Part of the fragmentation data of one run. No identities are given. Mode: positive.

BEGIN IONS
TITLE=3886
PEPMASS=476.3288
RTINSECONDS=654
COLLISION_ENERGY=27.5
51.9029 4
65.0374 5
65.9631 42
65.9651 14
89.0603 12
90.9772 10
97.0060 14
101.1382 5
128.9541 6
132.9173 5
133.0858 5
156.1894 4
158.9642 7
164.9205 6
218.8692 5
222.8799 6
227.9051 4
241.0951 5
262.2784 4
272.2278 4
291.1150 26
347.1776 100
403.2412 23
407.2351 36
463.2990 7
END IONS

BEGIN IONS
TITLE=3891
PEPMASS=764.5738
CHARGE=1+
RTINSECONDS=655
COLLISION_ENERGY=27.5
60.0817 5
65.8779 2
102.1283 100
END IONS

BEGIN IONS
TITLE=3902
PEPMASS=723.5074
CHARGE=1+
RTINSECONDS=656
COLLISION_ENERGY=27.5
60.0564 46
60.0816 80
61.0768 39
66.0431 100
66.0450 28
69.0207 11
80.8722 11
86.9602 11
86.9821 12
97.0081 44
124.8893 12
265.2471 11
336.7216 11
356.1421 12
373.2290 12
385.0687 11
495.2652 17
496.2709 31
551.3278 15
552.3324 33
608.3945 12
639.3688 15
END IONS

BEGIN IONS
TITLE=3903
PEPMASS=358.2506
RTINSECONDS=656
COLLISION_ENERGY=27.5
69.0849 15
73.0924 12
73.1081 12
91.0549 100
97.0082 65
149.0236 35
159.0208 28
162.1275 13
164.9210 75
215.0835 80
216.9683 15
221.7582 14
222.8792 25
250.0430 16
258.8468 17
260.9596 14
271.1455 17
275.1410 38
316.9902 15
END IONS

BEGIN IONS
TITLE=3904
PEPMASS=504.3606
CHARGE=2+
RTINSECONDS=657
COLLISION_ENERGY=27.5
72.3400 13
72.4195 13
75.2306 15
76.0649 15
82.1031 14
83.7555 14
84.6461 13
89.0602 20
95.2267 12
96.9223 32
97.0075 52
99.5837 15
117.0058 14
117.4882 15
129.2512 13
133.0866 15
155.0579 15
163.6921 15
182.3871 16
232.8973 27
232.9083 94
242.9256 21
251.3614 18
299.0638 14
300.8954 100
347.1774 96
347.1959 17
378.0660 15
401.6867 15
403.2387 43
407.2338 17
477.3494 16
638.7654 15
909.1908 15
932.9140 16
953.5308 16
END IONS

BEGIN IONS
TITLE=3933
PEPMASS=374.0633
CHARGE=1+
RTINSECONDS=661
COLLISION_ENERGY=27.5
74.0373 41
90.9772 76
97.0065 100
98.9847 100
103.9031 34
147.1454 33
174.9926 43
252.9978 41
281.7379 48
299.3163 41
350.9410 38
END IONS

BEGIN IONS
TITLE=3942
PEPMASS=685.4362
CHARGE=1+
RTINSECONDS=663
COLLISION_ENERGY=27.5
97.0080 1
685.4367 100
END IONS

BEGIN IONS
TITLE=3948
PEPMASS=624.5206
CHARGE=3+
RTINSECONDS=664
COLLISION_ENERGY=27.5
135.1171 5
145.0859 1
149.1326 2
158.9644 3
191.1798 3
209.1904 8
216.9230 16
219.2112 2
226.9518 20
237.2215 7
352.8977 5
353.2690 100
381.3005 64
519.4419 59
END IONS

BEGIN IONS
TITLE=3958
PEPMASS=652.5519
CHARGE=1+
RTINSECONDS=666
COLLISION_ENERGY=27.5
66.0615 100
92.0583 9
97.0066 27
204.1533 10
216.9225 12
226.9521 8
264.9290 9
316.8907 9
334.8049 8
406.8875 9
492.5322 10
END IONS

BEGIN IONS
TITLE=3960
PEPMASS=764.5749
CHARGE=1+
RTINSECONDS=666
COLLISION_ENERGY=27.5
60.0816 4
90.9772 1
97.0086 1
101.1080 2
102.1283 100
END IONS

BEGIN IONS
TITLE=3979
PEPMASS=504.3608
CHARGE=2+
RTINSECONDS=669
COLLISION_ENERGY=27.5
70.3190 14
71.3736 13
77.0544 14
80.1502 15
86.6029 13
96.9224 19
97.0059 42
97.0092 23
97.4619 13
101.2502 14
102.1286 13
104.1450 15
106.9509 13
109.1018 14
111.9577 14
124.4278 18
133.7750 12
164.9206 20
178.8697 13
210.9665 14
232.9077 100
300.8960 66
305.2978 16
329.5853 15
347.1776 100
353.8023 16
403.2402 62
407.2360 26
459.3027 20
463.2968 19
END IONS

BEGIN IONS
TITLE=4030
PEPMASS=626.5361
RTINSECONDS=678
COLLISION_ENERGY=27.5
54.9689 9
71.0499 11
90.9772 33
97.0065 29
97.0094 11
158.9646 33
166.0045 10
218.9202 57
226.9517 100
230.2115 9
257.0450 12
299.0626 16
327.1461 11
353.2693 31
354.2721 29
355.0700 21
355.2756 29
419.0847 11
END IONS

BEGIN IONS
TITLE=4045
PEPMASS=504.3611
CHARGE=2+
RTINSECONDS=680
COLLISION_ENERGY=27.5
71.9574 13
80.9484 12
82.6686 11
84.1802 12
89.0603 16
93.2851 11
96.9222 28
97.0065 34
101.1015 11
103.1866 11
106.3946 11
117.4256 14
127.0365 12
145.3873 12
164.9215 14
228.5592 12
232.8974 26
232.9083 82
269.7814 12
288.1264 11
300.8960 75
347.1773 100
403.2406 56
407.2345 15
424.1056 12
465.3033 13
602.9601 12
613.6146 13
640.2908 14
747.5524 13
758.1556 16
872.9324 14
END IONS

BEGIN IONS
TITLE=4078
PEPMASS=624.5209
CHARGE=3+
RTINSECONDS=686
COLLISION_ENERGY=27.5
135.1170 5
145.0861 1
149.1322 2
158.9643 13
198.9573 3
209.1904 2
212.0551 2
216.9230 51
219.2115 3
226.9518 70
229.3009 2
232.0860 1
237.2217 7
254.7928 1
258.3851 1
284.9109 2
289.4036 2
325.2372 4
352.8983 18
353.2691 100
355.2854 2
362.9263 3
381.3004 30
409.3316 3
420.8873 3
519.4416 26
547.4730 8
611.7158 2
746.5714 2
757.6120 2
1835.2195 2
END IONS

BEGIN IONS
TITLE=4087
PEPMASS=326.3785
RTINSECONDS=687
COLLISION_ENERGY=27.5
57.0707 1
59.0500 4
75.8882 1
80.9485 1
88.0763 2
97.0049 2
97.0082 6
98.9847 43
101.0965 1
102.0606 1
116.9954 1
117.0914 2
140.0890 1
158.0629 1
159.0421 10
174.9926 7
180.7999 1
183.1019 1
228.9452 1
229.1018 1
233.0363 1
235.0494 1
326.3785 100
END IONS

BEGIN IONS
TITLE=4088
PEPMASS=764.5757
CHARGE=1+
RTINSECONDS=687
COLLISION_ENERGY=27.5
60.0816 5
90.9773 2
97.0060 1
97.0086 2
101.1079 4
102.1283 100
226.9521 2
500.3963 1
689.0596 1
712.6898 1
END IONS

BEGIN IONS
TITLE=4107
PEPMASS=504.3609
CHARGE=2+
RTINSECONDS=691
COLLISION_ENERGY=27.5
71.7007 13
76.2795 13
76.3843 13
81.8223 12
85.6521 13
87.4978 13
87.6846 13
96.9225 23
97.0065 39
97.0094 14
101.3030 14
101.6590 13
101.8903 12
126.8501 13
133.4644 13
141.6044 12
151.9341 15
164.1420 13
164.9210 20
205.4666 14
232.1416 13
232.8969 33
232.9084 100
284.6886 15
289.2582 16
300.8947 65
347.1772 77
403.2401 62
407.2354 21
437.2464 15
453.6701 13
751.0020 15
807.1167 16
810.0542 14
835.3083 15
997.4830 16
END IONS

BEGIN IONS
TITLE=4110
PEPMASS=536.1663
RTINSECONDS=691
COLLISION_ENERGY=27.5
65.8824 54
73.0475 4
75.9900 5
80.9485 7
91.0580 9
97.0047 7
97.0080 21
97.9830 4
128.9539 5
147.9985 6
149.0452 5
149.8178 4
167.0556 28
209.1031 10
223.0646 7
239.0954 14
247.3026 5
281.0507 13
299.0622 100
341.1082 7
344.9771 19
359.0300 9
359.1184 8
415.0368 21
END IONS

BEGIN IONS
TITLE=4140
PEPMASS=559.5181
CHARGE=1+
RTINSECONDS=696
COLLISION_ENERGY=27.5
97.0061 1
559.5186 100
END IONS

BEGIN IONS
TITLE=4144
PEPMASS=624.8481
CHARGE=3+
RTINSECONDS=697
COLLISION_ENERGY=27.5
147.1558 2
158.9644 15
159.3025 2
171.4696 2
189.1637 3
198.9567 7
207.1748 3
216.9231 82
219.2107 2
226.9519 100
237.2222 2
252.9061 2
261.2166 2
282.2795 3
284.9108 3
294.9384 2
299.3063 3
344.9892 2
351.2538 32
352.8981 21
353.2693 33
355.2849 13
362.9263 3
373.6115 2
379.2851 5
381.3006 8
383.3167 19
392.2921 2
420.8870 4
519.4418 30
537.5356 3
652.6138 2
693.8204 2
958.6743 2
1064.3757 2
1229.2676 3
END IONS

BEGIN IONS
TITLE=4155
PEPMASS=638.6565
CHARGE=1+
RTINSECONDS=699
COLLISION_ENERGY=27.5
60.0816 5
97.0072 6
102.1283 100
END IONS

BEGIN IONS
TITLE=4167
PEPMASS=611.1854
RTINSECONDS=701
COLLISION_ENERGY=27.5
50.0312 6
65.9974 33
65.9994 36
73.0476 18
74.0972 100
91.0581 43
97.0065 22
112.0621 6
133.1046 13
133.9470 6
135.0029 7
167.0558 18
185.0093 6
209.1032 9
214.8622 6
239.0953 31
240.0960 19
282.2796 7
284.9952 8
285.0092 31
286.0102 9
299.0624 22
299.3081 9
300.0626 18
355.0704 52
355.2297 6
356.0711 84
373.0809 6
374.0825 6
415.0388 6
415.1294 14
416.1303 16
419.9952 9
427.1078 6
506.5638 7
525.7449 6
END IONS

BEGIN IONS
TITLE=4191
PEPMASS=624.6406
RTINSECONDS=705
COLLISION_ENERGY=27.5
72.0640 1
80.9486 7
83.0863 1
86.9990 1
88.1127 100
90.9772 10
93.0046 1
95.0862 1
97.0075 9
108.0359 1
121.8656 1
133.1015 1
158.9644 14
198.9566 4
216.9229 24
226.9518 39
239.0949 2
281.2958 2
282.2793 5
299.3059 4
333.8461 1
351.2527 2
351.8320 1
352.8980 2
353.2693 3
362.9329 1
373.8411 1
426.0663 1
431.1383 2
501.2010 1
504.9569 1
519.4423 2
550.4642 1
611.1495 1
612.8607 2
END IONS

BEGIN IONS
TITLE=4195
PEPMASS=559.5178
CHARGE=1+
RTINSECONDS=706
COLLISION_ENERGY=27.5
559.4285 1
559.4466 1
559.5187 100
559.5909 1
559.6089 1
END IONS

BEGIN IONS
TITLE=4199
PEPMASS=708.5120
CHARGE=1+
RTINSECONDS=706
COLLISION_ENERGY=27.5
55.0282 2
55.0297 4
57.0708 1
97.0066 6
232.8971 1
300.8958 2
383.1413 2
439.1745 1
439.2040 15
495.2670 100
510.1650 1
551.3297 93
555.3243 9
607.3920 55
611.3876 10
663.4551 12
667.4500 7
END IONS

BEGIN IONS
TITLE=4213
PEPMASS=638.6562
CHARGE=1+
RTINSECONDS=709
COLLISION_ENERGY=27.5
60.0816 3
97.0058 2
97.0092 2
102.1283 100
END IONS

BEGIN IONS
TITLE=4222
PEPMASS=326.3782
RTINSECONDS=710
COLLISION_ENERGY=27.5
57.0707 1
59.0500 2
80.9486 1
83.0861 1
88.0764 1
89.0604 1
97.0070 5
98.9847 45
101.0967 1
116.9953 2
117.0914 1
159.0420 13
172.2059 1
174.9923 9
229.1447 1
233.0368 1
235.0501 1
326.3785 100
END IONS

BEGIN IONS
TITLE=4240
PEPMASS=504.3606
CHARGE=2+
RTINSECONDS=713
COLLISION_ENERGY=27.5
82.0762 12
83.2990 12
96.9225 35
97.0067 47
102.7334 11
137.5309 11
167.4599 12
178.8187 11
210.1420 12
212.1011 12
231.3399 13
232.8977 27
232.9081 100
245.6399 11
258.8305 12
266.6880 14
283.2016 16
287.4568 15
300.8950 75
347.1776 63
350.1767 12
403.2399 59
407.2365 15
459.3042 20
559.8665 14
644.7892 14
933.7789 14
934.1440 13
END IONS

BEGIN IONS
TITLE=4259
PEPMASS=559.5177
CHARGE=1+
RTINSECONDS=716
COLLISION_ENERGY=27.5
559.4290 1
559.5186 100
559.5912 1
559.6083 1
END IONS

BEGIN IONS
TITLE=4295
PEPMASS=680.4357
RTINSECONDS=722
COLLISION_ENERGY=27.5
55.0295 2
56.9148 2
56.9164 4
57.0707 3
97.0061 5
97.0095 2
157.1984 1
158.9642 1
218.9413 1
343.0544 2
344.0591 1
348.8490 1
399.1187 3
400.1215 4
439.2046 7
455.1815 15
456.1847 23
495.2300 2
495.2668 53
511.2442 39
512.2476 100
512.2772 1
551.3298 42
555.3232 4
565.8622 1
568.3087 2
607.3920 18
611.3868 5
663.4539 4
667.4473 2
END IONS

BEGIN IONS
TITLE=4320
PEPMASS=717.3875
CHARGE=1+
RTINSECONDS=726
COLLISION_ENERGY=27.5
77.0082 26
89.0604 27
97.0073 100
158.9648 28
181.0666 27
316.3911 28
338.8240 28
416.3373 28
440.9540 30
455.5529 35
463.2857 29
486.9129 37
674.7747 33
END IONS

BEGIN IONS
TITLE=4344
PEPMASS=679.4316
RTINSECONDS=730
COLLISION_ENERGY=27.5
57.0708 2
87.8935 1
97.0068 4
135.0034 1
165.0824 1
237.0131 1
278.3214 1
302.0179 1
325.3431 1
379.1489 2
393.6880 1
399.1185 4
455.1812 29
472.0920 1
511.2045 3
511.2440 100
544.3304 1
567.3071 3
END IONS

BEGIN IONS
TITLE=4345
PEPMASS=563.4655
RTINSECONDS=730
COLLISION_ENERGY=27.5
80.9486 19
90.9770 8
97.0050 11
97.0083 30
161.1352 7
164.9211 6
209.1176 6
216.9233 22
226.9517 7
229.9208 8
282.2798 14
305.0868 6
308.2951 8
311.1997 6
344.2161 6
393.0958 6
454.5142 6
563.4654 100
END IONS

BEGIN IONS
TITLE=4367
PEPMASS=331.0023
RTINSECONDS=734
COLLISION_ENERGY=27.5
78.0134 1
80.9486 10
86.9462 2
90.9773 2
92.9370 1
97.0063 4
97.0092 2
98.9848 100
100.9889 2
121.1215 2
140.0116 2
149.0238 1
159.0212 3
159.0420 26
174.9925 4
176.9895 12
178.9021 3
215.0840 3
237.0460 3
248.9748 2
283.7726 2
END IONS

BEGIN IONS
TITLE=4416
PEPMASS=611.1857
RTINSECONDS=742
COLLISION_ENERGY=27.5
64.9500 11
72.9704 11
73.0476 21
74.0972 17
86.9140 12
91.0580 92
97.0078 38
112.0741 16
127.0425 15
133.1046 22
152.8947 11
167.0557 33
221.0850 17
225.0425 18
239.0950 77
240.0975 27
285.0107 43
286.0099 27
299.0622 36
300.0628 29
314.2787 13
314.3014 12
345.9746 15
355.0706 86
356.0724 100
375.1733 15
415.1269 14
416.1287 23
497.6683 13
505.9553 13
531.3273 13
552.0748 14
559.7978 16
579.5554 12
END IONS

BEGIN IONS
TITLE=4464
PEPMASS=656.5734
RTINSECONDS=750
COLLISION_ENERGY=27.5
57.0327 44
89.0603 68
97.0059 100
97.0090 86
173.9511 49
191.9563 39
208.8924 39
333.8489 48
366.2580 45
383.3080 50
518.4941 54
550.4811 53
END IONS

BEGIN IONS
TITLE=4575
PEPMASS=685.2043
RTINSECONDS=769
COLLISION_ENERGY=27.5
69.0059 8
73.0475 26
91.0581 68
97.0064 26
132.9473 8
133.1049 18
149.0452 12
158.9645 19
167.0560 35
209.1030 7
216.9229 37
218.9204 30
223.0651 11
225.0436 42
226.0431 10
226.9519 42
239.0955 53
240.0969 28
274.1566 8
285.0105 25
285.1004 10
286.0107 14
299.0624 24
300.0637 17
355.0707 30
356.0712 31
359.0290 100
360.0293 93
376.8070 7
402.0768 7
419.0861 17
420.0869 10
429.0905 10
430.0907 29
494.5739 8
670.4162 9
END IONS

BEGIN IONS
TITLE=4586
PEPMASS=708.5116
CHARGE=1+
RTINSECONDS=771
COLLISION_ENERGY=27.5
55.0295 4
97.0073 13
99.9901 2
106.0464 2
148.8655 2
151.1094 2
174.1861 2
189.2180 2
208.1646 2
232.8962 3
300.8951 5
357.0800 2
439.2032 16
469.3495 2
495.2298 3
495.2669 100
547.2141 2
547.3378 2
551.3294 87
555.3264 10
592.9895 2
607.3923 50
607.6664 2
611.3848 10
663.4548 11
667.4474 7
689.6702 2
END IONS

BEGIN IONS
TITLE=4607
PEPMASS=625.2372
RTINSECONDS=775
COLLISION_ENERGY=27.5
62.9823 5
73.0475 5
80.9485 14
85.1134 4
88.1127 13
90.9772 29
91.0579 9
97.0072 30
158.9643 45
167.0562 21
168.0551 5
170.0848 4
175.9070 5
198.9569 6
207.0045 5
209.1028 7
210.1026 5
216.9231 88
225.0434 33
226.0441 16
226.9520 100
227.0212 5
239.0953 65
240.0958 30
243.2465 5
282.1453 8
295.1030 6
296.1045 6
299.0620 23
300.0628 14
352.8984 8
370.1224 5
509.8291 5
533.7098 5
552.0435 5
602.9242 5
END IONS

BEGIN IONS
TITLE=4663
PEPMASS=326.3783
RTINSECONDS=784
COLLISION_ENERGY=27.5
57.0707 1
59.0501 4
76.0484 1
80.9484 2
82.9455 1
88.0764 1
97.0073 5
98.9848 41
101.0966 1
113.8902 1
117.0915 2
153.0704 1
159.0420 9
174.9925 7
183.1020 1
186.2223 1
229.1022 1
233.0360 1
326.3786 100
END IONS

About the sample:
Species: Homo sapiens
Mass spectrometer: Thermo Q Exactive Orbitrap
Study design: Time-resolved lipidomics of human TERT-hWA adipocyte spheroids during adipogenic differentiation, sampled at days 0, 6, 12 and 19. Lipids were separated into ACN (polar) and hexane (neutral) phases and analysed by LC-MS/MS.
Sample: treatment: adipogenic differentiation cocktail; strain: TERT-hWA; time: day 19; method: hexane phase; reversed phase C18; positive mode; extract: hexane phase; material: Adipocyte spheroids
Data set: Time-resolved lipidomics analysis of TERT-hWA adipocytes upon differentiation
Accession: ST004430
